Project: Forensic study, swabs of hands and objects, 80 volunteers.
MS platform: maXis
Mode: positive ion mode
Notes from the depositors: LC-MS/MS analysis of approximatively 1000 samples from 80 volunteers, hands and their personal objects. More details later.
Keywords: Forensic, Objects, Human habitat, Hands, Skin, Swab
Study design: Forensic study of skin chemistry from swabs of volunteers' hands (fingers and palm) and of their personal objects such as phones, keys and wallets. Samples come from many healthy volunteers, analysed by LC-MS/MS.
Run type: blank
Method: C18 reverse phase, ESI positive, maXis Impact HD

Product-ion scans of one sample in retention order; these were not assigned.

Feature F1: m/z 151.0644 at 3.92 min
137.054 100
90.980 96
122.022 91
119.045 80
143.998 73
149.063 71
132.007 62
146.033 53
104.008 48
80.995 44

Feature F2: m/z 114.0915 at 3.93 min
114.089 100
83.009 23
97.021 20
104.030 17

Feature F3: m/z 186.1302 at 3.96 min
163.114 100
186.130 53
145.103 41
181.127 32
75.026 16
127.094 14
84.960 14
143.995 12
180.015 12
125.060 10

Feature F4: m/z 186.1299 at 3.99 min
186.127 100
163.113 88
145.103 55
181.125 51
127.091 28
162.014 26
146.103 16
164.117 13
165.110 13
149.102 12

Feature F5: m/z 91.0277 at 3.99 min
75.268 100
88.023 90
79.016 81
88.139 48
76.513 46
88.519 42

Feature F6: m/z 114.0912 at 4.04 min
114.089 100
99.023 28
86.093 20

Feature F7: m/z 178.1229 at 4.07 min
112.997 100
136.078 95
150.016 93
147.041 85
131.082 84
84.957 81
174.881 79
168.036 68
132.005 64
91.109 37

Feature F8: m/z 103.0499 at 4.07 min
88.023 100
82.027 69
88.037 68
100.028 67
79.018 54
103.047 45
97.030 44
91.029 41

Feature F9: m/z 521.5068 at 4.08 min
498.490 100
275.134 60
453.086 60
375.779 48
339.926 47
187.000 44
507.513 44
398.787 42
237.080 40
341.221 39

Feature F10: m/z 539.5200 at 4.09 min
507.515 100
507.489 90
477.057 51
498.493 50
510.514 47
509.984 46
322.047 44
243.083 43
473.945 43
519.029 43

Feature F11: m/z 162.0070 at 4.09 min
151.082 100
137.049 95
110.039 86
128.053 82
158.924 73
119.010 72
160.073 72
140.063 67
145.121 66
143.994 65

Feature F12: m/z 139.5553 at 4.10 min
82.025 100
137.056 57
97.989 52
97.064 44
116.961 44
113.964 35
